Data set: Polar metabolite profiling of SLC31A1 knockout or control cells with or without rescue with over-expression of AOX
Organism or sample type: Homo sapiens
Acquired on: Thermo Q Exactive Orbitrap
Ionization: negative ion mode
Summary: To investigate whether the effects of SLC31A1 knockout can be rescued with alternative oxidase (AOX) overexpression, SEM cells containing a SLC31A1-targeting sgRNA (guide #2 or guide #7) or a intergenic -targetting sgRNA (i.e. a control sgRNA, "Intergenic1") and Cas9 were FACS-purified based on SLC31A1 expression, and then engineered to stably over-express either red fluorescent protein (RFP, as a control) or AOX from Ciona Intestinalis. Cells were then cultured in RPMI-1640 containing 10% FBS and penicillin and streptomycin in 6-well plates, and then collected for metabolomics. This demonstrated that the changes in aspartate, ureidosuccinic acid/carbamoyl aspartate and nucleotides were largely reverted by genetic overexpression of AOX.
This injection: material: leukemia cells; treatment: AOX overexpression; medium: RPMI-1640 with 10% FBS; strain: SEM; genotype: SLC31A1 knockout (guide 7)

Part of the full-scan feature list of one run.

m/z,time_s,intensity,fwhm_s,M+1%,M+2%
394.945,299,1.6e7,87,-,-
212.984,299,6.3e6,96,-,-
185.969,299,6.2e6,63,-,-
394.931,299,6.1e6,50,-,-
225.997,299,4.0e6,16,-,-
215.988,299,2.7e6,24,-,-
88.106,299,1.6e6,10,-,-
257.954,300,1.0e7,11,-,-
306.986,300,5.8e8,104,12,-
153.992,300,1.1e7,6,-,-
153.993,300,1.0e7,10,-,-
395.000,300,5.1e6,10,-,-
321.985,300,4.3e6,13,-,-
262.988,300,3.4e6,35,-,-
257.945,302,3.8e6,26,-,-
395.915,302,1.9e6,7,-,-
394.993,302,1.3e7,103,-,-
275.973,302,5.5e6,97,-,-
261.974,302,4.0e6,10,-,-
202.987,302,3.4e6,18,-,-
212.018,302,3.2e6,21,-,-
277.990,302,2.7e6,4,-,-
112.987,302,2.5e6,30,-,-
126.968,302,2.2e6,24,-,-
306.957,303,2.9e6,12,-,-
155.993,303,1.9e7,105,-,-
154.963,303,6.0e6,27,-,-
305.970,303,5.2e6,79,-,-
94.996,303,4.4e6,12,-,-
138.988,303,3.9e6,7,-,-
154.996,303,3.7e6,31,-,-
175.486,303,3.7e6,10,-,-
197.481,303,2.9e6,15,-,-
257.937,303,2.7e6,7,-,-
139.023,303,2.4e6,22,-,-
140.990,303,2.2e6,15,-,-
138.968,303,1.9e6,7,-,-
230.990,305,3.9e7,105,-,-
110.991,305,3.2e7,28,-,-
138.020,305,2.8e7,125,-,-
233.982,305,1.4e7,101,-,-
201.992,305,8.0e6,99,-,-
258.000,305,6.9e6,19,-,-
398.966,305,4.9e6,65,-,-
229.959,305,4.2e6,22,-,-
306.967,305,4.1e6,6,-,-
174.002,305,3.5e6,22,-,-
173.007,305,2.1e6,7,-,-
257.996,306,1.8e7,15,-,-
394.987,306,8.7e6,6,-,-
277.995,306,5.2e6,29,-,-
214.995,306,3.5e6,74,-,-
307.015,307,1.8e6,15,-,-
257.963,308,6.3e6,7,-,-
258.096,308,4.3e6,5,-,-
139.985,308,3.8e6,37,-,-
138.991,308,2.9e6,13,-,-
154.003,308,2.8e6,30,-,-
257.945,309,3.0e6,10,-,-
257.868,309,5.0e6,7,-,-
154.996,309,3.0e6,21,-,-
189.979,309,1.7e6,6,-,-
260.980,311,3.3e7,101,-,-
235.978,311,2.0e6,11,-,-
353.975,311,1.8e6,5,-,-
243.985,312,1.9e6,9,-,-
212.018,312,1.8e6,12,-,-
394.883,313,1.8e6,4,-,-
257.937,313,1.7e6,9,-,-
228.013,314,2.5e7,24,15,-
272.002,314,7.4e6,12,-,-
198.015,314,4.4e6,30,-,-
269.039,315,7.5e6,17,15,-
363.997,315,2.4e6,14,-,-
275.013,315,1.6e7,20,-,-
89.024,315,6.9e6,6,-,-
758.972,315,4.6e6,13,34,-
245.015,315,3.1e6,14,-,-
135.057,315,1.8e6,22,-,-
276.016,317,2.0e6,17,-,-
362.993,318,1.2e7,21,-,-
80.965,318,2.3e6,22,-,-
130.087,320,3.1e6,18,-,-
94.981,320,2.6e6,27,-,-
394.758,320,2.3e6,17,-,-
89.024,321,1.1e7,34,-,-
257.971,321,6.6e6,15,-,-
153.993,321,4.2e6,13,-,-
394.924,322,4.6e6,19,-,-
129.019,323,2.7e6,19,-,-
226.009,323,2.1e6,16,-,-
258.094,325,2.0e6,5,-,-
138.988,325,1.8e6,15,-,-
395.180,325,1.6e6,5,-,-
257.872,327,2.5e6,14,-,-
395.000,331,2.1e6,21,-,-
153.992,333,3.1e6,9,-,-
258.977,334,2.4e6,6,-,-
123.994,336,1.7e6,12,-,-
177.041,337,3.9e6,21,-,-
120.999,337,2.4e6,35,-,-
258.010,340,2.5e6,10,-,-
123.999,340,3.3e6,16,-,-
395.008,343,3.0e6,12,-,-
153.992,343,2.4e6,22,-,-
99.009,345,2.7e6,35,-,-
137.105,346,1.7e6,24,-,-
258.977,346,1.6e6,10,-,-
129.019,348,6.8e6,18,-,-
111.009,348,2.4e6,46,-,-
257.971,349,2.3e6,13,-,-
191.020,349,1.9e6,38,-,-
112.988,349,1.8e6,34,-,-
153.993,349,1.7e6,6,-,-
142.999,351,2.9e6,38,-,-
89.024,354,1.1e7,10,-,-
233.031,355,3.2e6,14,-,-
138.002,356,2.9e6,136,-,-
153.993,358,1.7e6,13,-,-
139.989,361,2.9e6,12,-,-
427.941,361,2.7e6,25,-,-
426.938,367,1.7e7,25,-,-
181.992,367,4.3e6,126,-,-
428.934,367,2.0e6,24,-,-
89.024,371,9.0e6,25,-,-
123.999,374,2.6e6,50,-,-
395.000,376,1.9e6,35,-,-
139.989,379,3.3e6,21,-,-
394.987,379,3.0e6,7,-,-
257.995,379,2.2e6,22,-,-
122.991,380,8.4e6,16,-,-
257.971,382,1.9e6,25,24,-
153.992,382,1.9e6,12,-,-
395.021,383,3.3e6,10,-,-
153.993,383,1.6e6,13,-,-
758.972,405,1.6e6,28,36,-
89.024,408,1.0e7,6,-,-
173.009,408,7.2e6,52,-,-
366.988,410,3.4e6,20,15,-
364.992,411,3.8e7,20,-,-
128.035,411,1.6e7,19,8,-
119.035,411,1.3e7,22,-,-
75.009,411,1.3e7,6,-,-
586.994,411,2.0e6,9,-,-
172.025,413,1.1e7,21,-,-
89.024,413,1.0e7,12,-,-
115.004,413,3.0e6,4,-,-
165.067,413,2.0e6,25,-,-
153.067,413,1.8e6,21,-,-
365.995,414,6.1e6,20,7,-
391.034,415,3.3e6,12,15,3
383.048,415,3.2e6,17,15,-
115.004,416,4.0e6,13,5,-
99.009,416,1.8e6,9,-,-
191.020,417,1.9e7,27,7,-
129.019,417,1.3e7,31,-,-
333.019,419,2.0e6,17,18,-
303.036,423,1.6e6,42,-,-
75.009,423,1.1e7,6,-,-
114.056,423,4.4e6,16,6,-
105.019,426,1.9e7,6,-,-
274.000,426,2.7e6,18,-,-
305.033,428,1.9e6,16,-,-
461.075,428,1.6e6,24,21,-
261.062,429,3.3e7,24,11,2
171.030,429,7.4e6,27,-,-
367.007,429,2.9e6,60,-,-
257.982,431,1.3e7,3,12,12
138.986,431,1.7e6,9,-,-
219.032,434,4.5e6,13,-,-
190.094,437,1.6e6,15,-,-
394.967,442,7.2e7,3,17,11
257.982,442,1.7e7,3,14,13
306.986,442,1.0e7,3,15,8
365.994,442,2.0e6,27,-,-
323.063,445,3.1e6,26,14,-
94.981,450,4.4e6,24,-,-
130.015,455,7.8e6,15,-,-
135.030,455,3.4e6,11,-,-
103.004,458,1.2e7,8,-,-
131.035,458,2.7e6,8,-,-
363.038,458,2.0e6,12,12,-
130.015,459,7.8e6,11,4,-
88.004,459,2.8e6,23,-,-
103.004,462,2.4e7,5,-,-
173.009,462,7.2e6,36,-,-
277.038,462,2.0e6,15,-,-
335.043,467,4.8e7,9,12,3
334.047,467,1.2e7,9,-,-
367.070,467,3.0e6,6,12,-
369.014,467,1.6e6,9,12,-
355.052,468,1.8e6,22,-,-
195.051,468,1.0e7,15,6,-
327.058,468,8.3e6,9,10,-
163.025,470,2.1e8,15,6,-
104.007,470,1.7e6,12,-,-
103.004,471,5.3e7,12,-,-
307.048,471,2.4e7,9,10,1
337.059,471,6.6e6,8,11,-
306.052,471,5.8e6,9,-,-
